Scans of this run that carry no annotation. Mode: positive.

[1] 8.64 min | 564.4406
86.0978[11]; 104.1071[100]; 105.1085[8]; 124.9995[20]; 134.0266[13]; 166.0613[8]; 181.0272[5]; 184.0738[93]; 241.1152[4]; 251.1064[5]; 267.2710[4]; 310.3093[5]; 311.3107[5]; 368.3497[9]; 505.2758[4]; 507.3009[4]; 543.4063[5]; 561.4141[51]; 562.4197[62]; 564.4395[91]

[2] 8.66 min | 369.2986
97.1015[2]; 123.0388[3]; 311.2953[100]; 312.2990[20]; 313.3009[2]; 324.3288[3]; 326.2887[3]; 369.2987[40]

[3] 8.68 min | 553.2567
86.0928[1]; 119.0860[1]; 121.0992[1]; 123.0418[1]; 184.0731[1]; 285.1162[1]; 298.3495[1]; 419.1873[6]; 420.1829[1]; 421.1903[1]; 550.6273[21]; 551.3967[1]; 551.6322[9]; 553.2568[100]

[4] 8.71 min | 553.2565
82.9454[2]; 105.0692[2]; 119.0860[2]; 121.0977[2]; 123.0414[2]; 135.1183[2]; 145.1015[2]; 161.1301[2]; 184.0747[6]; 298.3498[3]; 337.1664[1]; 361.2366[9]; 362.2324[2]; 419.1880[7]; 420.1873[2]; 515.2960[1]; 550.4218[1]; 550.6281[58]; 551.6319[24]; 553.2557[100]

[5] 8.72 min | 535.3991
93.0725[4]; 95.0853[4]; 105.0679[5]; 107.0867[3]; 109.1008[5]; 119.0847[7]; 120.0915[4]; 123.1166[5]; 137.0586[3]; 137.1309[3]; 139.1110[5]; 145.1015[5]; 159.1170[4]; 163.1454[5]; 184.0733[6]; 241.2005[4]; 260.1414[3]; 273.1820[3]; 279.2345[4]; 337.2517[4]; 339.2520[100]; 340.2546[17]; 341.2531[3]; 343.2628[3]; 499.3389[14]; 532.3696[5]; 533.3761[11]; 535.3960[36]

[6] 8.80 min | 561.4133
95.0865[1]; 104.1069[5]; 123.0429[2]; 142.1245[2]; 184.0728[5]; 247.1687[2]; 282.2774[2]; 337.2350[13]; 338.2410[2]; 339.2540[4]; 369.3551[4]; 397.3676[2]; 517.3215[5]; 518.3328[3]; 523.3425[2]; 525.3564[2]; 543.4067[2]; 544.4079[2]; 558.3516[2]; 559.4011[18]; 559.5150[2]; 561.4138[100]

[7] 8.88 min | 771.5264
86.0973[3]; 146.9819[22]; 160.9977[5]; 184.0738[6]; 206.0555[100]; 207.0589[7]; 275.0898[5]; 426.2383[2]; 472.4138[2]; 485.3105[2]; 500.4081[32]; 501.4111[11]; 516.4028[37]; 517.4062[14]; 518.4102[3]; 542.4563[2]; 556.3616[4]; 578.3945[4]; 596.4050[3]; 597.4039[2]; 624.4014[4]; 637.4679[3]; 639.4492[2]; 640.3950[2]; 683.4738[4]

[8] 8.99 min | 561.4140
123.0429[2]; 149.1334[1]; 181.0850[2]; 184.0748[4]; 197.0816[2]; 241.0233[2]; 245.1552[2]; 279.1588[2]; 281.1729[26]; 282.1752[5]; 283.1842[3]; 303.2321[1]; 310.3083[2]; 336.2271[1]; 337.2342[4]; 339.2520[14]; 340.2568[2]; 361.2324[3]; 378.7878[2]; 431.2526[1]; 543.4043[2]; 545.4266[2]; 558.3878[2]; 558.4526[1]; 559.1298[15]; 559.3988[28]; 559.5201[2]; 561.4133[100]

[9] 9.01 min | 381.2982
97.0616[14]; 100.0748[9]; 123.0423[16]; 131.0040[10]; 137.1338[9]; 139.1128[10]; 170.9969[22]; 174.9891[12]; 184.0731[16]; 185.0125[8]; 189.0067[9]; 191.0087[8]; 199.0246[14]; 209.0768[18]; 213.0452[22]; 223.0909[12]; 235.0956[11]; 235.1338[10]; 249.1091[9]; 279.1178[9]; 295.1507[10]; 379.1782[13]; 381.2968[100]

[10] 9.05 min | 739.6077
124.9966[2]; 184.0738[100]; 185.0775[18]; 557.4186[10]; 558.4216[2]; 681.4112[5]; 736.5552[3]; 737.4625[10]

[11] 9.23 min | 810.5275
86.0963[3]; 146.9830[3]; 184.0739[100]; 185.0769[4]; 627.4617[21]; 628.4664[9]; 629.4724[5]; 751.4534[14]; 752.4567[5]; 753.4656[3]; 810.5288[9]

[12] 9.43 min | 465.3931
123.0424[4]; 140.0709[4]; 149.0228[4]; 161.0983[4]; 173.1297[3]; 181.0887[3]; 184.0729[6]; 186.0676[5]; 191.1850[3]; 193.0817[5]; 204.0767[4]; 209.0783[5]; 221.0778[4]; 221.1172[5]; 279.1219[4]; 305.2801[7]; 423.3282[5]; 462.3673[9]; 463.2581[5]; 463.3010[7]; 463.3435[5]; 463.3760[7]; 465.3921[100]

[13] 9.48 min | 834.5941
86.0975[3]; 184.0742[41]; 224.2382[6]; 236.2380[99]; 237.2409[18]; 252.2702[7]; 254.2485[14]; 264.2696[71]; 265.2730[14]; 282.2808[10]; 358.3106[3]; 462.4672[8]; 474.4677[21]; 475.4712[8]; 476.4804[3]; 492.4785[100]; 493.4823[37]; 494.4833[7]; 653.4772[23]; 654.4847[11]; 655.4890[8]; 777.4699[26]; 778.4715[11]; 779.4820[10]; 816.5832[20]; 817.5865[10]; 818.5881[4]; 832.5668[3]

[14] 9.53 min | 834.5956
86.0974[3]; 184.0735[100]; 185.0767[7]; 224.2377[5]; 236.2382[55]; 237.2410[10]; 252.2689[3]; 254.2489[8]; 255.2538[2]; 264.2695[34]; 265.2731[6]; 282.2804[5]; 462.4675[3]; 474.4668[7]; 475.4706[3]; 476.4824[2]; 492.4789[40]; 493.4832[14]; 494.4847[2]; 653.4763[18]; 654.4793[7]; 777.4677[29]; 778.4712[11]; 779.4777[4]; 816.5829[6]; 817.5902[4]; 832.5724[3]

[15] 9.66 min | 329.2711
82.0665[4]; 86.0971[11]; 98.9850[3]; 125.0000[25]; 184.0737[100]; 185.0766[7]; 236.2373[42]; 237.2413[9]; 256.2640[2]; 264.2696[20]; 265.2744[4]; 284.2960[2]; 285.3055[4]; 326.3413[5]; 327.3464[24]

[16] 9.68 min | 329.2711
82.0661[3]; 86.0975[12]; 98.9844[2]; 125.0004[25]; 166.0616[2]; 184.0744[100]; 185.0776[6]; 236.2377[46]; 237.2404[9]; 256.2652[5]; 264.2692[22]; 265.2747[4]; 327.3470[5]

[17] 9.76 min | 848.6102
86.0970[4]; 146.9813[4]; 184.0740[100]; 185.0777[5]; 238.2552[6]; 250.2536[63]; 251.2578[15]; 264.2704[11]; 268.2641[10]; 476.4831[3]; 488.4844[10]; 489.4880[4]; 506.4940[42]; 507.4980[18]; 508.4992[3]; 662.4877[2]; 663.4945[14]; 664.5004[6]; 665.5125[5]; 786.4796[4]; 787.4893[16]; 788.4935[6]; 789.5016[6]; 830.5823[7]; 831.5966[6]; 832.5908[3]; 845.5568[4]; 846.5683[11]

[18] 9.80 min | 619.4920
269.9373[2]; 289.9427[2]; 331.9536[2]; 337.2361[13]; 338.2395[2]; 339.2514[80]; 340.2547[15]; 351.9611[3]; 393.9695[6]; 413.9789[5]; 415.9725[4]; 455.9878[6]; 457.9828[2]; 475.9935[6]; 477.9909[13]; 540.0063[32]; 541.0078[3]; 558.0169[11]; 617.4771[37]; 619.4913[100]

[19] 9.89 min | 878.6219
184.0744[43]; 185.0774[2]; 211.2040[3]; 222.0853[2]; 247.2431[3]; 250.2529[2]; 252.2700[17]; 253.2748[6]; 262.2560[3]; 264.2693[100]; 265.2733[22]; 266.2818[3]; 272.2597[8]; 282.2802[16]; 283.2816[2]; 506.4910[19]; 507.4991[11]; 518.4962[56]; 519.5011[24]; 520.5115[10]; 521.5110[4]; 536.5057[72]; 537.5080[31]; 538.5081[6]; 698.5666[2]; 860.6148[18]; 861.6142[8]

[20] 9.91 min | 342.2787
86.0972[12]; 125.0005[16]; 166.0646[2]; 184.0739[100]; 185.0757[7]; 262.2545[49]; 263.2573[13]; 264.2665[5]; 340.3536[4]; 340.3928[23]

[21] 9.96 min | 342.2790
86.0984[3]; 88.0766[14]; 124.9997[5]; 184.0732[33]; 185.0755[3]; 262.2535[15]; 263.2549[2]; 340.3580[100]

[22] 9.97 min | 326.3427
85.1032[1]; 86.0947[1]; 88.0769[5]; 102.0919[4]; 116.1081[3]; 123.0415[4]; 125.0994[2]; 137.0583[2]; 149.1303[1]; 181.0864[2]; 183.0624[3]; 184.0734[11]; 200.1991[2]; 236.2393[4]; 237.1117[2]; 242.2465[2]; 326.3427[100]

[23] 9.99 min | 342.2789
79.0540[2]; 86.0976[9]; 88.0762[4]; 97.1036[2]; 98.9839[4]; 119.0884[3]; 125.0008[22]; 184.0732[100]; 185.0789[9]; 236.2410[3]; 262.2528[47]; 263.2576[10]; 264.2691[5]; 340.3582[42]; 340.3926[36]

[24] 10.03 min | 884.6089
184.0736[5]; 884.6082[100]

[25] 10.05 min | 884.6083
184.0736[11]; 185.0750[1]; 452.2052[1]; 884.6083[100]

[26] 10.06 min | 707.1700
86.0977[4]; 124.9993[3]; 184.0736[100]; 185.0767[28]; 186.0785[19]; 299.0683[2]; 355.0706[4]; 356.0690[4]; 357.0676[5]; 707.1711[25]

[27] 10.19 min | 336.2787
82.0668[3]; 86.0984[10]; 95.0845[3]; 97.1021[3]; 98.9838[3]; 104.1090[2]; 125.0003[26]; 149.1347[2]; 184.0739[100]; 185.0780[5]; 186.0782[2]; 236.2365[8]; 250.2524[58]; 251.2580[13]; 256.2691[3]; 264.2695[9]; 277.1393[3]

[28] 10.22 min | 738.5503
184.0746[4]; 311.2585[1]; 484.3195[1]; 560.5047[1]; 576.4941[1]; 597.4889[5]; 598.4941[2]; 599.5016[1]; 684.4944[1]; 735.4692[1]; 738.5511[100]

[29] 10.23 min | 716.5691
184.0737[51]; 252.2698[21]; 253.2738[5]; 264.2695[100]; 265.2719[21]; 266.2798[2]; 272.2594[3]; 282.2797[13]; 283.2837[2]; 506.4946[7]; 507.4979[2]; 518.4938[23]; 519.4982[9]; 520.5056[5]; 536.5049[14]; 537.5089[5]; 698.5588[6]; 699.5632[3]

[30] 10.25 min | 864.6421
123.0426[3]; 184.0731[50]; 251.1337[3]; 256.2638[9]; 264.2708[17]; 265.2730[8]; 266.2866[9]; 282.2772[4]; 284.2968[19]; 285.3052[3]; 302.3046[10]; 337.1680[3]; 385.2767[3]; 504.5199[5]; 520.5146[6]; 521.5167[4]; 522.5245[100]; 523.5319[32]; 524.5317[9]; 540.5372[66]; 541.5357[30]; 542.5450[4]; 681.5040[3]; 683.5170[5]; 725.3397[3]; 805.4803[3]; 844.6136[4]; 861.6068[3]

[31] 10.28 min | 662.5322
95.0848[3]; 97.1022[3]; 107.0862[2]; 121.1028[4]; 184.0750[6]; 256.2628[4]; 264.2690[83]; 265.2723[15]; 280.2638[30]; 281.2684[5]; 282.2751[2]; 311.2983[2]; 502.4989[87]; 503.5032[32]; 504.5076[6]; 520.5096[100]; 521.5121[36]; 522.5182[9]; 600.4758[7]; 625.4170[2]; 643.5186[3]

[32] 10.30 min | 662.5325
93.0687[3]; 121.1003[3]; 135.1160[2]; 184.0743[5]; 256.2630[3]; 264.2695[86]; 265.2723[17]; 266.2761[2]; 280.2624[26]; 281.2679[5]; 502.4987[82]; 503.5039[31]; 504.5058[6]; 520.5100[100]; 521.5117[38]; 522.5181[8]; 600.4741[7]; 601.4767[3]; 643.5165[5]; 659.4789[2]

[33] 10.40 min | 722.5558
86.0967[1]; 124.9998[1]; 184.0736[38]; 185.0775[2]; 540.4786[2]; 664.4651[2]; 722.5557[100]

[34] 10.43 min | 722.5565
124.9988[3]; 184.0737[100]; 185.0765[5]; 539.5228[4]; 540.4770[4]; 664.4717[4]; 722.5562[91]

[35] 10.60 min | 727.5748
86.0969[4]; 146.9821[21]; 184.0738[100]; 185.0770[6]; 521.4597[3]; 541.4768[2]; 542.4916[41]; 543.4441[6]; 543.4945[19]; 544.4976[3]; 666.4844[39]; 667.4333[5]; 667.4880[15]; 668.4396[2]; 668.4900[4]; 725.5563[23]; 727.5673[4]

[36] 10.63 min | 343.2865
82.0651[3]; 86.0973[9]; 96.0818[2]; 98.9857[3]; 124.9999[19]; 184.0735[100]; 185.0772[8]; 250.2541[15]; 251.2588[3]; 256.2645[4]; 264.2686[47]; 265.2719[7]; 340.3977[3]; 341.3969[5]

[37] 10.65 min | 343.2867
82.0650[3]; 86.0972[9]; 98.9852[2]; 125.0005[17]; 184.0739[100]; 185.0758[4]; 250.2530[7]; 256.2656[3]; 264.2696[51]; 265.2720[10]; 340.3992[3]; 341.3992[4]

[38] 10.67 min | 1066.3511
86.0967[2]; 184.0737[100]; 185.0773[6]; 542.4924[7]; 543.4962[3]; 666.4849[18]; 667.4872[8]; 703.5750[20]; 704.5802[8]; 705.5839[3]; 725.5589[44]; 726.5607[18]; 727.5685[4]

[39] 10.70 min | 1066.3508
86.0977[2]; 184.0737[100]; 185.0774[6]; 542.4912[8]; 543.4926[3]; 666.4836[16]; 667.4892[7]; 703.5760[17]; 704.5808[7]; 725.5587[37]; 726.5616[17]; 727.5686[4]

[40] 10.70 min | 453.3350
119.0928[2]; 142.1600[20]; 166.1208[2]; 187.0371[100]; 188.0377[11]; 205.0494[5]; 209.0784[3]; 284.2960[5]; 451.2657[3]; 453.3305[12]

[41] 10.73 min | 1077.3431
184.0743[17]; 542.4918[22]; 543.4968[6]; 666.4855[46]; 667.4861[21]; 668.4912[3]; 725.5594[100]; 726.5623[40]; 727.5645[8]; 728.5656[2]

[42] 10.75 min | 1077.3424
86.0970[4]; 146.9816[3]; 184.0732[20]; 198.0882[3]; 542.4951[24]; 543.4941[9]; 544.5042[2]; 666.4830[52]; 667.4887[21]; 668.4935[6]; 703.5703[4]; 725.5582[100]; 726.5605[42]; 727.5641[8]; 728.5658[2]

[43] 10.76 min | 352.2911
86.0973[7]; 125.0002[17]; 184.0737[100]; 185.0774[6]; 256.2650[3]; 264.2692[68]; 265.2726[14]

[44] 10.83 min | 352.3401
73.0480[6]; 75.0262[3]; 82.0652[2]; 86.0978[9]; 87.0633[3]; 99.0625[5]; 125.0005[16]; 166.0623[2]; 184.0735[100]; 185.0759[6]; 236.2361[2]; 264.2696[69]; 265.2731[16]; 266.2763[2]; 350.1840[3]

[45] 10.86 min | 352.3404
82.0652[3]; 86.0966[9]; 124.9999[18]; 184.0733[100]; 185.0763[6]; 256.2626[2]; 264.2690[68]; 265.2731[14]; 266.2792[2]

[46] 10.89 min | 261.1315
123.0429[5]; 149.0572[5]; 189.0920[7]; 261.1307[100]

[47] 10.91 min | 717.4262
151.1118[3]; 184.0739[53]; 185.0765[2]; 193.1600[2]; 441.2193[9]; 442.2228[2]; 497.2797[100]; 498.2845[33]; 499.2871[4]; 542.4938[4]; 543.4998[2]; 666.4849[5]; 717.4271[24]

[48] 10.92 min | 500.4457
95.0884[2]; 123.0409[5]; 165.0892[2]; 177.0898[2]; 181.0865[3]; 235.0946[47]; 236.0967[4]; 238.1145[2]; 253.1434[3]; 264.2681[18]; 265.2734[4]; 267.1181[2]; 295.1517[3]; 353.1954[2]; 367.1653[2]; 500.4444[100]

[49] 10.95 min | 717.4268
86.0966[2]; 146.9840[2]; 184.0738[100]; 185.0759[5]; 193.1591[3]; 442.2242[2]; 497.2816[40]; 498.2873[11]; 499.2869[2]; 542.4913[11]; 543.4883[2]; 666.4805[12]; 667.4881[5]; 703.5748[3]; 714.5907[2]; 715.5204[2]; 715.5856[3]; 717.4222[9]

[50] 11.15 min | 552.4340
119.0854[2]; 145.1015[3]; 157.1016[2]; 159.1173[2]; 197.1322[2]; 298.3482[4]; 550.6296[100]

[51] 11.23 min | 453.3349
111.0837[2]; 123.0410[2]; 123.0821[2]; 124.0480[3]; 137.0566[3]; 138.1261[2]; 163.0720[2]; 187.0370[100]; 188.0397[11]; 205.0469[4]; 209.0792[7]; 221.1150[2]; 223.0955[4]; 225.0746[3]; 235.1309[3]; 237.1114[3]; 251.1266[2]; 279.1577[2]; 451.1976[4]; 451.2451[4]; 453.3362[22]

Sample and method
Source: Homo sapiens
Acquired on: maXis
Preparation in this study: Plasma extracts analysed by reversed-phase C18 LC-MS/MS on a maXis QTOF in positive mode.
Material: blood plasma
Method: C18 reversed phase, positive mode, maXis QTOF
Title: ONR - Human-Plasma - QTOF
Keywords: human, plasma
